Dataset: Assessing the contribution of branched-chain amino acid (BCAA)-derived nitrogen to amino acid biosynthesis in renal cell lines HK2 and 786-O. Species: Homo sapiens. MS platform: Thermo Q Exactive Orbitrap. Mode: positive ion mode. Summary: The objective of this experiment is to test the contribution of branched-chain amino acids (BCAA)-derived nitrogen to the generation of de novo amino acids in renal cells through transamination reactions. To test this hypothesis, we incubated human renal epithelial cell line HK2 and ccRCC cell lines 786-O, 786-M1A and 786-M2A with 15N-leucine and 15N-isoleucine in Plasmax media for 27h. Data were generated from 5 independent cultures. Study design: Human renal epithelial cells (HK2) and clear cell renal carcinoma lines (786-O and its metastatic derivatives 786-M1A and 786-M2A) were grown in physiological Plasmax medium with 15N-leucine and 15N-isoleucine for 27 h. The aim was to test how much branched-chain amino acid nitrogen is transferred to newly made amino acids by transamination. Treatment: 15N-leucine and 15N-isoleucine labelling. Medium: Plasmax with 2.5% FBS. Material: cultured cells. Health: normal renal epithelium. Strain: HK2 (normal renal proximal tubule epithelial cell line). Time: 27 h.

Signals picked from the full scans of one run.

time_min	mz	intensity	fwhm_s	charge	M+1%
1.73	235.117	9.1e5	6	-	-
1.73	279.143	9.1e5	5	-	-
1.73	416.211	8.5e5	8	-	-
1.73	297.153	7.4e5	8	-	-
1.73	284.133	7.3e5	6	-	-
1.73	398.201	6.2e5	7	-	-
1.73	296.169	5.7e5	5	-	-
1.73	460.237	4.9e5	13	-	-
1.73	504.263	4.8e5	10	-	-
1.73	330.211	4.6e5	6	-	-
1.73	354.175	4.4e5	6	-	-
1.73	133.085	3.8e5	9	-	-
1.73	174.112	3.6e5	8	-	-
1.73	177.111	3.1e5	8	-	-
1.73	180.101	2.8e5	14	-	-
1.73	444.242	2.8e5	8	-	-
1.73	254.122	2.7e5	13	-	-
1.73	592.315	2.4e5	9	-	-
1.73	306.180	2.3e5	9	-	-
1.73	166.097	2.3e5	10	-	-
1.73	240.170	2.2e5	12	-	-
1.73	89.059	2.0e5	26	-	-
1.73	188.127	2.0e5	9	-	-
1.73	193.133	1.4e5	12	-	-
1.75	354.143	7.7e5	5	-	-
1.75	226.128	7.6e5	6	-	-
1.75	354.284	6.9e5	5	-	-
1.75	144.065	6.2e5	5	-	-
1.75	116.052	5.7e5	5	-	-
1.75	260.185	5.0e5	6	-	-
1.75	229.060	5.0e5	6	-	-
1.75	229.154	4.9e5	5	-	-
1.75	203.048	4.9e5	6	-	-
1.75	261.130	4.5e5	5	-	-
1.75	275.109	4.5e5	5	-	-
1.75	231.083	4.4e5	6	-	-
1.75	230.151	4.4e5	5	-	-
1.75	400.243	3.9e5	15	-	-
1.75	170.117	2.9e5	6	-	-
1.75	496.418	2.8e5	10	-	-
1.75	247.166	2.7e5	9	-	-
1.75	150.058	2.7e5	4	-	-
1.75	228.122	2.6e5	10	-	-
1.75	341.179	2.5e5	10	-	-
1.75	116.070	2.2e5	18	-	-
1.75	304.211	2.1e5	8	-	-
1.75	173.080	1.9e5	19	-	-
1.75	101.115	1.7e5	38	-	-
1.75	91.054	1.4e5	18	-	-
1.78	167.086	7.3e5	6	-	-
1.78	158.153	7.1e5	27	-	-
1.78	172.096	4.4e5	9	-	-
1.78	267.143	3.9e5	14	-	-
1.78	225.133	3.9e5	9	-	-
1.78	122.090	3.4e5	5	-	-
1.78	100.080	2.3e5	6	-	-
1.78	154.086	2.3e5	6	-	-
1.78	244.117	2.2e5	15	-	-
1.78	240.107	2.1e5	5	-	-
1.78	196.096	2.1e5	26	-	-
1.78	257.148	2.1e5	14	-	-
1.78	128.107	2.0e5	13	-	-
1.78	269.052	1.8e5	8	-	-
1.78	142.086	1.7e5	20	-	-
1.78	257.099	1.6e5	8	-	-
1.78	198.112	1.4e5	17	-	-
1.80	355.062	2.8e5	9	-	-
1.80	261.159	1.7e5	9	-	-
1.80	325.121	1.5e5	17	-	-
1.82	271.074	1.1e6	8	-	-
1.82	246.169	1.1e6	9	1	15
1.82	367.334	3.4e5	17	-	-
1.82	158.081	2.8e5	13	-	-
1.82	160.096	2.5e5	13	-	-
1.82	202.179	2.0e5	19	-	-
1.82	127.086	1.7e5	8	-	-
1.82	223.096	1.5e5	24	-	-
1.82	331.168	1.5e5	8	-	-
1.82	306.253	1.5e5	24	-	-
1.82	399.324	1.1e5	14	-	-
1.82	235.153	9.7e4	56	-	-
1.82	427.153	9.3e4	10	-	-
1.84	202.107	9.1e5	9	-	-
1.84	146.026	7.3e5	9	-	-
1.84	194.117	6.2e5	18	-	-
1.84	305.123	5.6e5	9	-	-
1.84	193.094	5.3e5	17	-	-
1.84	97.991	4.8e5	22	-	-
1.84	125.071	3.4e5	17	-	-
1.84	258.073	2.9e5	8	-	-
1.84	324.090	2.8e5	9	-	-
1.84	213.093	2.6e5	17	-	-
1.84	123.040	2.6e5	22	-	-
1.84	332.199	2.3e5	21	-	-
1.84	232.040	2.2e5	22	-	-
1.84	435.212	1.6e5	23	-	-
1.84	239.106	1.2e5	15	-	-
1.86	184.096	3.6e5	9	-	-
1.86	453.186	3.5e5	9	-	-
1.86	108.080	2.3e5	112	-	-
